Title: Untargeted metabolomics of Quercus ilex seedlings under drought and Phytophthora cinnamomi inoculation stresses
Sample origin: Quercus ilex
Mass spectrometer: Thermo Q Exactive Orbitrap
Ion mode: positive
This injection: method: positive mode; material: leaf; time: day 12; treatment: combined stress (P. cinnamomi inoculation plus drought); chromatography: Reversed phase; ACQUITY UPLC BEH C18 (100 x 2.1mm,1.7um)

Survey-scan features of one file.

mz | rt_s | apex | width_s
163.0388 | 178 | 1.2e6 | 7
190.0861 | 178 | 9.7e5 | 5
111.0231 | 178 | 8.0e5 | 14
303.1049 | 179 | 8.0e5 | 5
185.0781 | 179 | 1.2e6 | 5
157.0834 | 180 | 6.6e6 | 5
132.9581 | 180 | 1.8e6 | 269
595.1441 | 181 | 8.1e5 | 8
134.9963 | 182 | 2.6e6 | 3
421.1676 | 182 | 1.2e6 | 7
409.1462 | 182 | 1.1e6 | 6
102.1276 | 183 | 3.4e6 | 5
404.1548 | 183 | 1.5e6 | 5
440.1336 | 183 | 1.1e6 | 4
384.1146 | 184 | 1.1e6 | 5
258.1810 | 184 | 8.9e5 | 5
591.1493 | 185 | 1.3e6 | 4
435.1392 | 185 | 9.1e5 | 5
354.1908 | 185 | 8.1e5 | 6
359.0969 | 185 | 1.8e6 | 6
577.1335 | 185 | 1.3e6 | 8
151.0388 | 185 | 1.0e6 | 7
421.1125 | 185 | 9.6e5 | 11
452.1182 | 186 | 3.5e6 | 6
457.0736 | 186 | 2.9e6 | 6
601.1311 | 186 | 2.8e6 | 7
427.1020 | 186 | 1.2e6 | 7
127.1116 | 186 | 1.2e6 | 4
185.1144 | 186 | 8.6e5 | 5
578.1393 | 186 | 8.2e5 | 7
283.0446 | 188 | 2.2e6 | 6
229.1068 | 188 | 2.2e6 | 7
209.0893 | 188 | 1.3e6 | 6
191.1428 | 188 | 1.1e6 | 5
249.1230 | 188 | 8.9e5 | 4
867.2122 | 189 | 2.1e6 | 7
639.1815 | 189 | 2.0e6 | 3
417.0812 | 189 | 1.2e6 | 6
435.0918 | 189 | 1.0e6 | 6
272.1966 | 189 | 4.7e6 | 5
367.1496 | 189 | 4.3e6 | 5
146.0599 | 189 | 4.2e6 | 5
589.2022 | 189 | 3.7e6 | 4
159.0915 | 189 | 3.3e6 | 5
134.9963 | 189 | 2.7e6 | 7
227.1250 | 189 | 2.5e6 | 5
187.1327 | 189 | 2.5e6 | 4
118.0649 | 189 | 2.4e6 | 5
144.0806 | 189 | 2.1e6 | 5
132.0806 | 189 | 2.0e6 | 5
206.0943 | 189 | 1.2e6 | 5
169.1221 | 189 | 1.1e6 | 6
130.0648 | 189 | 1.0e6 | 5
170.0598 | 189 | 9.6e5 | 5
227.0788 | 189 | 8.8e5 | 4
231.1700 | 190 | 2.9e6 | 5
407.0945 | 191 | 5.9e6 | 5
385.1125 | 191 | 5.7e6 | 5
402.1391 | 191 | 4.0e6 | 6
337.0914 | 191 | 2.9e6 | 5
430.1703 | 191 | 1.7e6 | 6
141.0545 | 191 | 1.7e6 | 5
674.2227 | 191 | 1.5e6 | 8
275.0911 | 191 | 1.3e6 | 5
253.1519 | 191 | 1.1e6 | 5
319.0810 | 191 | 8.0e5 | 4
226.1911 | 192 | 1.4e6 | 5
474.1727 | 192 | 1.3e6 | 5
245.1493 | 192 | 1.1e6 | 5
267.1313 | 192 | 8.2e5 | 5
443.1155 | 193 | 1.3e6 | 4
164.0704 | 193 | 1.0e6 | 4
102.0912 | 194 | 6.8e6 | 4
410.0900 | 194 | 8.8e5 | 5
192.0653 | 195 | 5.7e6 | 3
601.1311 | 196 | 4.4e6 | 5
156.1018 | 196 | 1.7e6 | 4
577.1336 | 196 | 1.3e6 | 6
245.1858 | 196 | 9.9e5 | 4
153.1272 | 197 | 2.9e6 | 4
135.1167 | 197 | 1.6e6 | 5
435.1391 | 197 | 1.6e6 | 4
539.1867 | 197 | 1.0e6 | 7
211.1302 | 198 | 9.2e5 | 4
181.0858 | 198 | 8.3e5 | 5
157.0833 | 199 | 6.4e6 | 4
135.1014 | 199 | 3.0e6 | 4
247.0598 | 199 | 1.5e6 | 4
169.1221 | 200 | 7.2e6 | 4
361.1101 | 200 | 4.2e6 | 5
185.0780 | 200 | 3.8e6 | 4
134.9963 | 200 | 3.1e6 | 8
151.1116 | 200 | 2.6e6 | 4
123.1166 | 200 | 2.5e6 | 4
250.2010 | 200 | 1.8e6 | 4
187.1326 | 200 | 1.6e6 | 4
356.1547 | 200 | 1.1e6 | 3
141.1272 | 200 | 8.2e5 | 4
144.0806 | 201 | 8.3e6 | 4
867.2123 | 201 | 4.5e6 | 5
178.1336 | 201 | 2.5e6 | 4
161.1071 | 201 | 1.9e6 | 4
224.0915 | 203 | 1.1e6 | 4
127.1116 | 203 | 1.0e6 | 4
251.0888 | 203 | 6.4e6 | 4
137.0596 | 203 | 2.1e6 | 5
211.0963 | 203 | 1.5e6 | 4
229.1069 | 203 | 1.4e6 | 4
367.1496 | 203 | 8.9e5 | 4
243.0862 | 204 | 3.3e6 | 3
265.0680 | 204 | 1.5e6 | 3
167.0700 | 204 | 1.2e6 | 5
307.1683 | 205 | 2.9e6 | 3
311.1599 | 205 | 2.2e6 | 6
391.1019 | 205 | 1.7e6 | 4
391.0657 | 205 | 1.1e6 | 4
212.0551 | 205 | 1.1e6 | 3
740.1818 | 205 | 8.2e5 | 4
539.1867 | 206 | 1.0e6 | 5
495.1680 | 207 | 3.2e6 | 4
377.1414 | 207 | 1.9e6 | 4
437.1437 | 207 | 1.1e6 | 4
275.0911 | 207 | 9.7e5 | 4
127.0752 | 207 | 9.3e5 | 8
136.0732 | 208 | 4.9e6 | 4
427.1207 | 208 | 1.2e6 | 3
146.0599 | 208 | 9.7e5 | 4
159.1490 | 208 | 8.2e5 | 3
83.0854 | 208 | 8.1e5 | 4
374.1442 | 208 | 3.2e6 | 4
227.1251 | 208 | 2.9e6 | 3
158.0810 | 208 | 2.4e6 | 4
151.1116 | 208 | 2.3e6 | 4
169.1221 | 208 | 2.3e6 | 5
867.2124 | 208 | 2.0e6 | 4
211.0574 | 208 | 1.9e6 | 4
402.1543 | 208 | 1.3e6 | 5
725.1710 | 208 | 1.1e6 | 4
593.1285 | 208 | 1.1e6 | 4
195.0625 | 208 | 9.6e5 | 3
140.0704 | 208 | 9.3e5 | 6
324.1052 | 209 | 6.2e6 | 6
87.0803 | 209 | 4.3e6 | 41
123.0433 | 209 | 2.7e6 | 3
115.0752 | 209 | 1.3e6 | 6
347.1810 | 209 | 1.2e6 | 6
250.2009 | 209 | 1.1e6 | 4
281.0992 | 209 | 9.6e5 | 3
200.0916 | 209 | 9.4e5 | 4
604.2018 | 209 | 8.2e5 | 3
307.1681 | 210 | 3.2e6 | 3
548.2122 | 210 | 2.4e6 | 4
121.0646 | 210 | 2.3e6 | 5
102.0912 | 210 | 1.4e6 | 4
674.2225 | 211 | 3.9e6 | 4
408.0498 | 211 | 1.8e6 | 5
375.0380 | 211 | 1.4e6 | 5
507.1682 | 211 | 1.3e6 | 6
221.0782 | 211 | 1.0e6 | 3
600.1388 | 211 | 9.4e5 | 3
407.0653 | 211 | 9.1e5 | 4
411.0893 | 211 | 9.1e5 | 7
347.1308 | 211 | 8.4e5 | 4
258.1697 | 212 | 8.4e6 | 4
579.1491 | 212 | 6.8e6 | 3
153.0544 | 212 | 5.6e6 | 5
140.0420 | 212 | 5.3e6 | 4
165.0544 | 212 | 5.2e6 | 5
391.1570 | 212 | 3.2e6 | 3
273.0756 | 212 | 3.2e6 | 5
235.0936 | 212 | 2.7e6 | 4
455.0987 | 212 | 2.5e6 | 4
72.7704 | 212 | 2.2e6 | 5
137.0596 | 212 | 2.1e6 | 8
634.0760 | 212 | 2.1e6 | 4
503.1907 | 212 | 1.8e6 | 3
169.0494 | 212 | 1.6e6 | 18
124.0471 | 212 | 1.5e6 | 3
151.0387 | 212 | 1.3e6 | 5
391.0107 | 212 | 1.2e6 | 5
599.1144 | 212 | 1.2e6 | 4
427.1018 | 212 | 1.1e6 | 3
327.0264 | 212 | 9.9e5 | 5
419.1519 | 212 | 9.0e5 | 4
156.1017 | 212 | 3.0e6 | 3
111.0439 | 212 | 1.7e6 | 136
629.1859 | 212 | 1.7e6 | 3
119.0490 | 212 | 1.5e6 | 5
194.1174 | 212 | 1.1e6 | 218
228.0863 | 212 | 1.0e6 | 3
303.0859 | 212 | 9.2e5 | 4
135.0439 | 212 | 8.9e5 | 6
173.9846 | 212 | 8.3e5 | 160
361.0888 | 213 | 5.8e6 | 4
384.1647 | 213 | 2.1e6 | 4
187.1326 | 213 | 1.2e6 | 4
430.1680 | 213 | 8.5e5 | 5
179.0700 | 214 | 4.3e6 | 4
261.1306 | 214 | 2.5e6 | 4
239.1486 | 214 | 1.4e6 | 4
